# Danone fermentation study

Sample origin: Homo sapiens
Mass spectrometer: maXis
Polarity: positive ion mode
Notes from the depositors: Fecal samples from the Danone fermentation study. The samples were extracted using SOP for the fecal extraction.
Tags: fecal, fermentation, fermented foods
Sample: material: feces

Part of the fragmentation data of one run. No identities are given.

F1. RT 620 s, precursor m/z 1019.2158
1019.2098 = 1000
1017.6833 = 79
1016.2294 = 21
226.9469 = 19
1017.2478 = 15
1016.7386 = 14
1016.8776 = 13
430.9118 = 11
1015.7481 = 10
996.2265 = 9
795.5396 = 8
1016.6792 = 8
271.1508 = 8
853.5807 = 8
911.6298 = 7
737.5196 = 7
99.0828 = 7
1015.2029 = 6

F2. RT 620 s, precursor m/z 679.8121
365.1347 = 1000
677.4104 = 669
337.1055 = 498
438.2886 = 312
467.3076 = 272
325.2243 = 256
366.1409 = 250
409.2645 = 234
351.2272 = 231
389.2491 = 187
117.0895 = 180
267.1650 = 171
447.2878 = 169
505.3407 = 169
631.3993 = 158
338.1075 = 153
81.0317 = 151
305.8711 = 144

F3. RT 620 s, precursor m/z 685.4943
679.4623 = 1000
621.4172 = 843
389.2505 = 633
117.0906 = 615
467.3095 = 496
447.2951 = 492
553.3649 = 481
247.8316 = 454
554.3580 = 443
87.0459 = 427
563.3694 = 424
683.9349 = 404
438.2844 = 401
380.2492 = 366
331.1937 = 362
525.3500 = 355

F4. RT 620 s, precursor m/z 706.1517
687.1407 = 1000
686.8051 = 969
687.4705 = 622
706.1436 = 587
226.9529 = 406
430.9193 = 298
687.8080 = 183
362.9255 = 131
704.4771 = 117
365.1364 = 115
498.9055 = 94
158.9633 = 92
688.1446 = 91
431.9160 = 63
227.9531 = 60
294.9385 = 51
200.9505 = 40
686.4789 = 39

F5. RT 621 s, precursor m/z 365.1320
365.1363 = 1000
226.9513 = 174
158.9642 = 170
90.9768 = 143
363.2162 = 29
243.0968 = 26
363.2434 = 22
163.0013 = 19
228.9514 = 18
227.9516 = 15
320.0569 = 14
108.9887 = 12
363.1548 = 12
301.0589 = 11
121.1067 = 10
173.0840 = 10
197.9783 = 9
297.1392 = 9

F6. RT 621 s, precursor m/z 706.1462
687.1360 = 1000
686.8016 = 897
706.1473 = 530
687.4744 = 461
226.9511 = 347
687.8029 = 250
430.9140 = 204
365.1328 = 145
158.9629 = 111
688.1453 = 84
362.9268 = 84
704.4800 = 70
498.8957 = 61
687.0695 = 59
566.8829 = 47
686.1095 = 46
431.9142 = 45
688.4752 = 42

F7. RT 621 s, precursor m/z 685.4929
447.2978 = 1000
467.3148 = 960
409.2667 = 954
389.2498 = 832
226.9474 = 705
563.3785 = 642
371.2395 = 595
438.2866 = 584
267.1754 = 543
679.4623 = 543
445.2734 = 538
619.4048 = 509
525.3503 = 491
306.2068 = 480
448.3008 = 480
505.3325 = 480
496.8281 = 474
271.1550 = 457

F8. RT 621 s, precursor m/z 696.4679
696.4696 = 1000
226.9474 = 532
158.9627 = 212
693.4371 = 164
422.8830 = 138
553.8625 = 123
244.1594 = 107
362.9289 = 105
90.9803 = 99
311.0140 = 86
352.8915 = 86
677.4524 = 86
694.4749 = 84
216.9186 = 82
285.8495 = 78
496.3344 = 74
691.4067 = 74
163.0029 = 70

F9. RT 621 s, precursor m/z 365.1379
365.1351 = 1000
226.9503 = 198
158.9643 = 156
90.9767 = 105
363.2412 = 13
227.9500 = 10
363.2016 = 9
161.0217 = 8
243.0953 = 8
363.1487 = 7
231.0883 = 5
219.8107 = 5

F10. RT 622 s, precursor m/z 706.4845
687.1369 = 1000
686.8010 = 996
706.4838 = 692
687.4706 = 526
430.9132 = 279
226.9505 = 270
687.8036 = 224
365.1377 = 154
158.9616 = 116
704.9830 = 71
90.9766 = 66
688.1365 = 65
686.1197 = 64
362.9219 = 54
704.4805 = 49
498.8996 = 47
703.4868 = 38
294.9378 = 37

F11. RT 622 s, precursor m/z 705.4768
686.7999 = 1000
687.1328 = 976
705.4739 = 824
226.9508 = 684
687.4698 = 640
430.9104 = 519
158.9646 = 257
365.1420 = 244
687.8109 = 239
498.9090 = 188
362.9274 = 162
566.8876 = 121
688.1469 = 120
294.9335 = 62
305.8651 = 52
90.9760 = 51
269.1361 = 51
337.1049 = 48

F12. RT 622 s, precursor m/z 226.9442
90.9764 = 1000
158.9637 = 438
226.9482 = 33
159.9580 = 22

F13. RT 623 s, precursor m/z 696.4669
696.4717 = 1000
226.9521 = 278
362.9209 = 160
216.9220 = 103
693.4734 = 102
693.5790 = 97
99.0835 = 93
337.1047 = 90
694.4875 = 81
200.9540 = 69
90.9768 = 61
681.1382 = 58
683.8740 = 57
157.0647 = 54
285.0183 = 54
218.9168 = 53
680.9771 = 53
692.4869 = 52

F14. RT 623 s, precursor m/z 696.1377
696.1348 = 1000
158.9633 = 220
226.9500 = 206
215.1463 = 124
362.9222 = 114
90.9747 = 111
692.4670 = 100
352.8838 = 90
99.0775 = 84
693.4596 = 84
553.8680 = 83
216.9202 = 78
354.9120 = 78
420.8762 = 74
683.2875 = 74
693.1307 = 69
258.1622 = 68
566.8900 = 67

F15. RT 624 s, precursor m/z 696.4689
696.4670 = 1000
226.9514 = 344
693.4742 = 93
559.5121 = 70
158.9620 = 65
362.9300 = 60
422.8891 = 58
694.8481 = 57
338.1035 = 55
200.9504 = 52
525.3488 = 48
538.1307 = 47
693.1245 = 46
692.4588 = 44
87.0458 = 42
656.2218 = 42
325.2150 = 41
496.3254 = 38

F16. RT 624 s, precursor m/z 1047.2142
1047.2122 = 1000
226.9516 = 453
1018.6970 = 183
1019.2040 = 172
362.9239 = 138
430.9146 = 112
1023.7002 = 92
1025.1927 = 72
216.9239 = 70
1024.1954 = 68
1044.2085 = 66
158.9650 = 57
960.6291 = 50
702.8575 = 48
227.9508 = 43
1043.6687 = 43
243.9398 = 42
770.8719 = 37

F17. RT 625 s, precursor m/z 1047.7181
1047.7140 = 1000
226.9493 = 150
1024.1960 = 94
362.9231 = 81
1044.7124 = 81
1019.2051 = 79
1018.6921 = 67
1045.7330 = 67
430.9186 = 61
1024.7260 = 55
1019.7103 = 46
1025.2039 = 44
1023.6929 = 41
1045.2393 = 41
203.1237 = 40
1045.6251 = 38
907.8173 = 35
1044.2271 = 35

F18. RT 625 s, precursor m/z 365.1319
365.1356 = 1000
226.9510 = 180
158.9626 = 146
90.9770 = 141
363.2446 = 22
243.1017 = 19
227.9493 = 18
159.9666 = 14
184.8881 = 11
162.9995 = 10
363.1572 = 7
154.9986 = 7
91.9783 = 6
228.9341 = 6
294.9292 = 6
226.9896 = 5
259.2090 = 5
298.9602 = 5

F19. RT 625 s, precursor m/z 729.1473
685.4359 = 1000
686.4406 = 721
706.1499 = 451
706.4780 = 349
727.4678 = 302
705.4672 = 259
706.8205 = 248
705.7964 = 176
707.1507 = 162
226.9533 = 121
687.4366 = 113
687.1336 = 113
725.8301 = 99
725.4799 = 93
707.4914 = 70
703.4630 = 65
686.3478 = 47
726.4898 = 45

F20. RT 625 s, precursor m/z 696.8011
696.8017 = 1000
226.9520 = 343
559.5133 = 263
560.5270 = 173
694.9922 = 165
695.1465 = 149
158.9608 = 136
693.4453 = 110
408.7673 = 97
117.0912 = 92
525.3559 = 90
562.9087 = 87
325.8687 = 83
218.9196 = 81
313.1945 = 81
244.1437 = 80
694.4625 = 73
285.8437 = 66

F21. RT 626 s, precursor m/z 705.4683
705.4704 = 1000
226.9516 = 432
430.9109 = 265
686.8006 = 147
362.9273 = 124
158.9626 = 114
687.1355 = 91
687.4700 = 87
365.1365 = 74
267.1816 = 44
498.9006 = 40
686.4478 = 37
703.8103 = 31
690.1267 = 28
87.0429 = 27
566.8854 = 23
331.2102 = 20
101.0708 = 19

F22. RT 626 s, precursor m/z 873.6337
559.5168 = 1000
560.5198 = 348
226.9518 = 255
362.9267 = 93
337.1047 = 86
566.8918 = 82
338.1019 = 57
561.5223 = 57
850.0657 = 46
158.9619 = 38
430.9216 = 38
849.5953 = 35
90.9740 = 30
498.8951 = 27
844.0543 = 25
850.5916 = 24
228.9547 = 21
870.1050 = 21

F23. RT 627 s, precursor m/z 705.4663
705.4696 = 1000
226.9505 = 350
430.9105 = 186
365.1375 = 88
158.9628 = 85
362.9287 = 81
686.7945 = 68
687.1437 = 68
687.4727 = 57
703.8188 = 49
498.9004 = 43
687.8096 = 33
363.9306 = 29
431.9276 = 29
687.1021 = 28
566.8929 = 28
186.1088 = 24
438.8186 = 21

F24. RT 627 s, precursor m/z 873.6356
559.5178 = 1000
560.5209 = 302
226.9503 = 154
561.5282 = 64
566.8891 = 37
158.9627 = 32
337.1043 = 30
430.9103 = 29
294.9357 = 24
362.9233 = 24
844.0394 = 21

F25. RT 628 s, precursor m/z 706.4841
706.4839 = 1000
226.9505 = 47
687.1403 = 34
430.9150 = 33
704.4835 = 29
686.8068 = 24
704.1519 = 22
365.1385 = 21
704.8277 = 20
362.9215 = 19
687.4657 = 18
498.9120 = 10
690.4630 = 10
431.9160 = 9
158.9656 = 9
704.9578 = 9
175.1363 = 8
306.2048 = 8

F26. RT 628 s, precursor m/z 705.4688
705.4727 = 1000
226.9493 = 325
430.9111 = 201
362.9274 = 96
158.9633 = 95
687.1352 = 91
294.9380 = 71
365.1382 = 70
686.7991 = 56
687.4802 = 42
90.9768 = 40
566.8800 = 37
87.0459 = 34
563.3892 = 32
603.4094 = 30
467.3107 = 28
227.9590 = 27
487.3233 = 26

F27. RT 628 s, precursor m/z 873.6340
559.5182 = 1000
560.5212 = 422
226.9521 = 107
561.5221 = 72
337.1028 = 70
566.8887 = 43
362.9277 = 39
158.9658 = 39
430.9145 = 35
559.4160 = 33
212.1634 = 26
802.8640 = 24
217.1039 = 24
498.9068 = 21
634.8823 = 21

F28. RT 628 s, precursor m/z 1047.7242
1047.7230 = 1000
226.9525 = 81
1018.7002 = 65
1044.2151 = 42
1024.6981 = 40
1045.7582 = 36
1024.2059 = 34
1044.7283 = 31
1045.2312 = 31
907.8267 = 24
384.2929 = 22
227.9599 = 21
362.9188 = 21
1019.2271 = 20
909.7687 = 17
243.9454 = 17
158.9659 = 16
625.4000 = 16

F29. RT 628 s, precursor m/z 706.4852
706.4857 = 1000
430.9132 = 40
226.9523 = 30
687.1360 = 24
365.1359 = 17
704.4986 = 16
686.8003 = 16
704.1524 = 15
687.4751 = 15
362.9275 = 14
704.8282 = 11
158.9632 = 10
117.0910 = 9
704.9805 = 9
679.4598 = 7
703.8260 = 7
366.1391 = 7
467.3115 = 6

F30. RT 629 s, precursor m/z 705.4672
705.4710 = 1000
226.9505 = 343
430.9144 = 199
158.9646 = 85
687.1461 = 72
362.9275 = 62
686.8016 = 57
365.1343 = 52
294.9405 = 41
703.8253 = 39
498.9018 = 39
690.4611 = 39
117.0909 = 37
496.3223 = 37
364.2589 = 33
81.0299 = 30
690.1221 = 30
383.2604 = 30

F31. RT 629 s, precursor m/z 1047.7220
1047.7241 = 1000
1045.7461 = 52
226.9512 = 44
1044.7560 = 32
1002.6819 = 30
362.9195 = 30
430.9200 = 30
1025.2062 = 23
563.3775 = 23
1024.2086 = 22
1023.7141 = 22
1018.7377 = 20
158.9626 = 18
447.2991 = 17
1003.6722 = 16
1045.2273 = 16
87.0464 = 16
212.1374 = 15

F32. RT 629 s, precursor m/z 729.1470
706.4844 = 1000
706.1515 = 941
706.8220 = 857
685.4337 = 800
686.4368 = 420
727.4714 = 387
707.1524 = 310
705.8142 = 239
705.4675 = 236
707.4833 = 155
725.4868 = 126
687.4418 = 120
226.9501 = 103
707.8148 = 70
158.9619 = 60
725.1816 = 58
685.3562 = 56
710.2333 = 56

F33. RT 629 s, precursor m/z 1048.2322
1048.2274 = 1000
1046.7074 = 475
226.9499 = 46
1045.2476 = 35
1046.3453 = 20
1023.6975 = 19
737.5068 = 18
1024.1768 = 18
1024.2267 = 18
1045.7451 = 17
1024.7007 = 17
1044.2458 = 17
1018.6801 = 16
995.1994 = 15
1045.7864 = 15
1045.8381 = 15
974.2241 = 14
995.6627 = 14

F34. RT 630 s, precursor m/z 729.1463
706.1482 = 1000
706.4876 = 954
685.4326 = 764
706.8226 = 683
686.4454 = 465
707.1575 = 368
727.4723 = 266
707.4882 = 261
705.4672 = 258
705.8067 = 215
226.9515 = 194
725.8250 = 117
687.4479 = 108
725.4844 = 73
705.7646 = 66
337.1069 = 59
158.9656 = 57
727.3796 = 54

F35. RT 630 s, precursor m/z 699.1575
226.9508 = 1000
430.9134 = 572
696.4710 = 438
696.1320 = 396
158.9636 = 341
247.8291 = 256
559.5293 = 223
697.1390 = 214
467.8093 = 208
696.7993 = 200
525.3610 = 191
447.2968 = 177
560.5253 = 172
267.1784 = 171
117.0908 = 158
409.2613 = 150
498.8946 = 146
467.3046 = 142

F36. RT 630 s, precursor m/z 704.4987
226.9492 = 1000
430.9135 = 777
158.9650 = 289
362.9205 = 223
365.1382 = 191
566.8954 = 186
87.0447 = 172
447.2954 = 163
467.3114 = 151
438.7930 = 134
294.9408 = 113
621.4325 = 109
498.8914 = 107
687.1396 = 102
286.8573 = 90
525.3538 = 90

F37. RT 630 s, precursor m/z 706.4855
706.4861 = 1000
430.9139 = 25
226.9508 = 21
365.1370 = 16
704.8360 = 14
704.4666 = 11
362.9265 = 10
704.9686 = 9
117.0903 = 6
679.4615 = 6
158.9647 = 6
686.8071 = 5

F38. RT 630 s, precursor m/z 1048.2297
1048.2355 = 1000
1046.7028 = 278
226.9529 = 64
1024.2056 = 30
1023.7049 = 25
702.8532 = 19
1044.7395 = 19
1046.2600 = 19
1045.7571 = 17
795.5549 = 17
1018.7165 = 16
430.9133 = 16
1044.2360 = 15
1045.2285 = 14
363.9307 = 13
341.1696 = 13
1024.6892 = 13
1045.3739 = 12

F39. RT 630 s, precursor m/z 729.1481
706.4872 = 1000
706.1531 = 655
706.8220 = 586
685.4373 = 448
707.1566 = 278
686.4411 = 220
707.4893 = 187
727.4772 = 184
705.8062 = 107
725.1407 = 78
226.9547 = 76
705.4748 = 55
687.4557 = 46
725.8132 = 43
726.1571 = 35
725.4998 = 29
685.3539 = 27
709.3843 = 27

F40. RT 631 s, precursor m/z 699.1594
226.9509 = 1000
430.9141 = 447
696.1348 = 347
158.9662 = 303
696.4738 = 200
467.3047 = 179
498.9056 = 178
362.9263 = 165
438.7932 = 157
389.2491 = 147
247.8273 = 141
438.2876 = 133
566.8853 = 118
466.3055 = 111
696.8014 = 111
215.1471 = 105
697.1441 = 104
525.8512 = 102

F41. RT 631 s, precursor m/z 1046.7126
1046.7083 = 1000
226.9525 = 440
430.9116 = 135
770.8495 = 96
1024.6935 = 92
498.8934 = 76
362.9212 = 66
702.8703 = 65
1044.7335 = 56
838.8502 = 55
87.0457 = 54
795.5380 = 50
1044.2429 = 49
158.9605 = 44
1001.2112 = 44
1024.2106 = 42
389.2831 = 39
583.8810 = 38

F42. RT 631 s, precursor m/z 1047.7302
1047.7266 = 1000
226.9518 = 75
1045.2446 = 28
1045.7511 = 24
1044.2119 = 23
430.9174 = 21
1044.7341 = 18
1045.7977 = 13
362.9291 = 13
383.2686 = 11
1023.7000 = 11
158.9648 = 11
853.5795 = 11
389.2393 = 10
447.8982 = 9
907.8239 = 9
1018.1908 = 9
1045.5332 = 9

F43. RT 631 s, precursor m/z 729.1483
706.4850 = 1000
706.1496 = 988
706.8176 = 506
685.4338 = 448
707.1556 = 324
686.4386 = 257
727.4680 = 193
707.4840 = 140
705.4753 = 118
705.8019 = 98
707.8218 = 77
706.3972 = 70
687.4554 = 59
226.9483 = 54
725.4795 = 52
725.1554 = 46
708.4756 = 42
706.6185 = 41

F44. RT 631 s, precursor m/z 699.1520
226.9510 = 1000
430.9131 = 634
696.8014 = 326
696.1399 = 248
438.2866 = 226
696.4754 = 220
158.9633 = 206
362.9276 = 203
305.8726 = 164
325.2135 = 148
409.2614 = 145
467.3089 = 142
117.0898 = 140
267.1766 = 140
566.8834 = 128
380.2450 = 126
583.3907 = 112
306.2087 = 106

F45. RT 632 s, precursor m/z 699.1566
226.9509 = 1000
430.9128 = 563
362.9248 = 380
158.9650 = 354
498.8985 = 337
696.4615 = 316
186.1255 = 310
267.1783 = 282
409.2689 = 271
247.8282 = 224
99.0801 = 222
389.2513 = 222
554.3722 = 222
467.3060 = 219
696.1339 = 211
438.2905 = 210
117.0907 = 208
325.2209 = 203

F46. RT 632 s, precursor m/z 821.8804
803.2193 = 1000
802.8880 = 928
821.8879 = 879
803.5567 = 703
803.8934 = 420
226.9504 = 347
804.2261 = 126
685.4283 = 96
706.1508 = 78
706.4847 = 71
803.1531 = 70
139.0715 = 67
802.7697 = 63
157.1419 = 60
158.9608 = 60
820.1606 = 60
706.8215 = 56
430.9161 = 55

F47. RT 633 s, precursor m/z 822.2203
803.2224 = 1000
822.2209 = 711
802.8810 = 629
803.5560 = 411
226.9497 = 212
803.9057 = 200
158.9669 = 95
820.5515 = 93
802.5372 = 72
804.2421 = 68
787.5419 = 60
820.2456 = 60
804.5709 = 57
706.8212 = 56
200.9480 = 54
785.5049 = 54
806.2298 = 53
803.0161 = 49

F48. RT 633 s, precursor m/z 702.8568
226.9505 = 1000
430.9142 = 701
158.9638 = 365
447.2933 = 305
325.2226 = 292
362.9231 = 217
389.2533 = 201
157.1236 = 199
496.3332 = 193
267.1771 = 191
438.7902 = 184
438.2855 = 183
247.8273 = 173
563.3712 = 154
467.8083 = 153
215.1435 = 152
699.4531 = 146
621.4086 = 144

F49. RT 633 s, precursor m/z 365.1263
90.9771 = 1000
226.9526 = 990
158.9642 = 948
227.9539 = 70
305.1751 = 70
363.1678 = 66
129.9918 = 55
289.1529 = 53
227.9197 = 41
293.1751 = 38
84.9561 = 36
325.7313 = 36
152.1045 = 35
111.0688 = 33
161.0180 = 33
184.8872 = 33
195.1102 = 33
321.9200 = 33

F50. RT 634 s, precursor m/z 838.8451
226.9502 = 1000
362.9234 = 399
430.9138 = 369
566.8870 = 312
702.8701 = 270
158.9656 = 242
634.8772 = 226
770.8398 = 100
162.9967 = 82
228.9559 = 82
835.5954 = 81
635.8773 = 69
821.5567 = 68
821.8742 = 68
836.5463 = 62
836.8983 = 58
707.4879 = 57
498.9002 = 56

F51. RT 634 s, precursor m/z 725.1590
706.1514 = 1000
706.4847 = 992
706.8167 = 645
685.4329 = 552
707.1514 = 280
725.1560 = 245
686.4394 = 117
705.4875 = 75
226.9476 = 74
707.4875 = 51
705.9844 = 46
723.4860 = 45
706.7404 = 40
722.4718 = 39
706.3529 = 37
722.5082 = 36
707.8256 = 34
706.0793 = 34

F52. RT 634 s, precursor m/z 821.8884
821.8873 = 1000
803.2240 = 655
802.8913 = 512
803.5557 = 468
226.9529 = 312
803.8969 = 312
706.1449 = 114
362.9298 = 108
158.9621 = 94
804.2241 = 91
430.9167 = 82
806.8842 = 78
802.7980 = 67
819.8943 = 67
819.9654 = 62
763.0627 = 58
175.1434 = 55
663.3304 = 54

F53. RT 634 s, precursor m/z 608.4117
608.4139 = 1000
200.9505 = 276
605.4178 = 236
265.9615 = 190
90.9773 = 172
132.9871 = 172
337.1046 = 169
605.3682 = 166
338.1013 = 156
197.9726 = 153
224.9807 = 144
469.9274 = 126
352.8886 = 114
171.8261 = 110
404.9216 = 104
606.4091 = 104
226.9466 = 101
353.3367 = 101

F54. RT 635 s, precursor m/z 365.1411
365.1359 = 1000
226.9507 = 159
158.9634 = 124
90.9769 = 115
162.9944 = 9
363.2423 = 8
243.1038 = 7
105.0325 = 6
294.9436 = 6
227.9529 = 6
363.1833 = 5

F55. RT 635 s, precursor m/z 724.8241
706.4849 = 1000
706.1497 = 666
706.8209 = 487
685.4364 = 342
724.8237 = 269
686.4421 = 175
707.1568 = 123
226.9532 = 62
721.5082 = 39
707.4844 = 37
216.9239 = 34
722.4990 = 32
721.4130 = 32
705.7995 = 28
420.8630 = 28
445.2751 = 25
687.4463 = 25
685.3793 = 24

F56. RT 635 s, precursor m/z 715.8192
715.8194 = 1000
226.9505 = 857
150.1293 = 401
447.9123 = 268
379.9173 = 254
362.9241 = 232
712.1502 = 228
242.9267 = 209
696.4765 = 188
712.8108 = 154
200.9508 = 147
379.0363 = 140
713.2568 = 136
714.1854 = 136
370.2711 = 121
713.4985 = 121
603.4222 = 114
712.4789 = 114

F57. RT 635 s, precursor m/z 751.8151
749.5137 = 1000
706.1561 = 867
706.4852 = 849
749.8315 = 555
750.1725 = 485
748.5164 = 448
706.8296 = 446
226.9521 = 385
707.1499 = 385
709.3727 = 267
711.3870 = 251
726.1731 = 182
749.4445 = 182
158.9642 = 170
748.8368 = 161
749.9665 = 148
705.4584 = 146
725.1370 = 146

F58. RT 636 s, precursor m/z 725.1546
706.4877 = 1000
706.1553 = 896
706.8247 = 575
685.4360 = 371
725.1559 = 286
686.4424 = 156
707.1593 = 142
707.4991 = 73
707.8153 = 35
705.4731 = 34
722.5076 = 30
705.8002 = 28
706.9076 = 27
723.4775 = 27
721.9780 = 26
430.9116 = 25
420.8831 = 24
706.2322 = 22

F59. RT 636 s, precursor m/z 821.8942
803.2247 = 1000
821.8905 = 833
803.5496 = 530
802.8886 = 485
803.8953 = 211
226.9516 = 170
158.9635 = 128
804.2299 = 126
685.4350 = 109
785.5122 = 89
706.8246 = 80
818.3553 = 68
806.2118 = 67
802.5356 = 65
786.0222 = 62
430.9166 = 59
706.1546 = 59
798.0587 = 59

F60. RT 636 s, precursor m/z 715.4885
715.4850 = 1000
711.8094 = 638
226.9519 = 319
713.4683 = 246
713.5697 = 239
700.1379 = 235
712.1461 = 231
712.4570 = 208
712.5506 = 188
583.9264 = 165
430.9274 = 162
447.2849 = 158
87.0436 = 154
712.0459 = 150
713.0146 = 150
503.3216 = 142
700.8232 = 138
710.2658 = 135

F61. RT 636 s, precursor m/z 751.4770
706.1573 = 1000
706.8288 = 933
706.4838 = 846
725.4949 = 397
749.4949 = 338
226.9512 = 318
749.8530 = 259
707.1511 = 256
90.9754 = 215
709.3734 = 205
748.5053 = 205
362.9217 = 182
748.8275 = 141
243.9427 = 138
725.8328 = 126
426.9550 = 113
447.9026 = 113
726.1777 = 113

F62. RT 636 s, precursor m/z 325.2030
325.2000 = 1000
90.9769 = 471
158.9637 = 183
190.8844 = 68
120.9896 = 58
190.0168 = 58
283.1494 = 53
191.0664 = 49
196.9691 = 49
171.1014 = 45
294.0608 = 43
145.0616 = 41
132.0021 = 39
163.1012 = 39
190.0446 = 39
261.9024 = 39
280.2501 = 37

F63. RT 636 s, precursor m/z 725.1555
706.4861 = 1000
706.1559 = 814
706.8245 = 683
725.1565 = 533
685.4393 = 366
707.1553 = 279
686.4430 = 182
687.4413 = 66
226.9526 = 61
707.4897 = 57
362.9216 = 55
705.8137 = 54
705.4916 = 34
722.5109 = 31
721.5129 = 30
722.7334 = 28
706.5947 = 27
707.8177 = 27

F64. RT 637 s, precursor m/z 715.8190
715.8257 = 1000
226.9499 = 448
712.4829 = 283
713.4791 = 236
447.8827 = 145
417.2446 = 142
713.4344 = 139
680.7217 = 127
508.9208 = 115
700.1802 = 115
447.9109 = 112
582.8839 = 109
713.3643 = 109
185.1162 = 106
712.9792 = 106
364.2545 = 103
677.3519 = 100
186.1296 = 97

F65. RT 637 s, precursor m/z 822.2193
822.2234 = 1000
803.2238 = 811
802.8898 = 801
803.5585 = 759
803.8897 = 603
226.9514 = 465
820.5532 = 157
706.4935 = 141
87.0444 = 104
804.2260 = 101
498.8986 = 99
803.8125 = 96
158.9621 = 93
362.9239 = 87
820.2299 = 87
802.8170 = 82
706.1506 = 79
819.5734 = 77

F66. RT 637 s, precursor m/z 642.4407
640.9169 = 1000
640.4103 = 909
642.4398 = 536
337.1054 = 231
283.2662 = 205
325.1968 = 179
312.2957 = 137
158.9638 = 130
261.1747 = 127
586.0081 = 124
640.8190 = 119
639.4225 = 104
640.5977 = 98
336.9265 = 93
162.9948 = 86
246.1542 = 86
367.0481 = 86
541.3303 = 83

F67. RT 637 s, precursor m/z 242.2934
85.1003 = 1000
173.0681 = 266
99.1063 = 257
142.1485 = 229
181.1653 = 229
90.9840 = 220
168.0802 = 165

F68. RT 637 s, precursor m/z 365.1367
365.1364 = 1000
226.9512 = 207
90.9768 = 134
158.9626 = 112
227.9562 = 17
363.2386 = 13
243.1024 = 12
91.9814 = 10
228.9518 = 8
296.9969 = 7
159.9648 = 6
161.0160 = 6
162.9965 = 6
363.1636 = 5

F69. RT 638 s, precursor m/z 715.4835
715.4882 = 1000
226.9485 = 502
712.4789 = 225
711.8106 = 149
712.1358 = 136
158.9666 = 100
271.1542 = 93
713.4579 = 89
229.9646 = 87
659.4350 = 84
712.9713 = 84
324.9852 = 82
571.0651 = 82
695.4704 = 80
311.9155 = 78
632.4154 = 78
712.5778 = 78
254.9745 = 76

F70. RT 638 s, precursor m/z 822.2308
803.2258 = 1000
822.2313 = 849
802.8905 = 843
803.5578 = 779
803.8978 = 585
226.9529 = 401
820.5483 = 153
802.5456 = 148
706.1616 = 147
158.9662 = 140
804.2214 = 126
706.8290 = 117
820.2419 = 112
818.5573 = 103
430.9052 = 98
362.9255 = 95
701.9714 = 89
706.7900 = 89

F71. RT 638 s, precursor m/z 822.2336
803.2226 = 1000
822.2256 = 928
803.5573 = 684
802.8892 = 514
803.8862 = 324
226.9524 = 296
802.5357 = 87
706.4821 = 84
820.5640 = 81
706.1431 = 78
158.9634 = 76
818.2299 = 73
706.8140 = 64
818.5675 = 61
804.5917 = 58
819.3358 = 57
820.1353 = 57
804.2267 = 56

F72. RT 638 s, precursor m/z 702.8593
226.9506 = 1000
430.9157 = 505
158.9661 = 337
362.9229 = 271
389.2557 = 264
365.1366 = 192
467.3050 = 192
679.4584 = 191
81.0328 = 189
248.1650 = 159
699.4615 = 159
247.8318 = 152
505.3358 = 148
409.2666 = 145
286.8655 = 138
157.1244 = 130
566.8910 = 124
101.0956 = 116

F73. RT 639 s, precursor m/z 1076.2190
1076.2284 = 1000
226.9509 = 380
1047.7301 = 319
362.9243 = 310
1048.2264 = 269
430.9114 = 206
770.8423 = 146
158.9638 = 139
702.8668 = 102
566.8925 = 100
1048.7433 = 93
1053.2118 = 92
1052.7253 = 78
838.8357 = 71
906.8375 = 71
1049.2269 = 70
343.1204 = 64
634.8729 = 62

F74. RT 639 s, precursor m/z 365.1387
365.1358 = 1000
90.9772 = 206
226.9519 = 203
158.9630 = 120
227.9568 = 14
363.2477 = 10
136.9569 = 6
124.0530 = 5
162.9994 = 5
159.9451 = 5
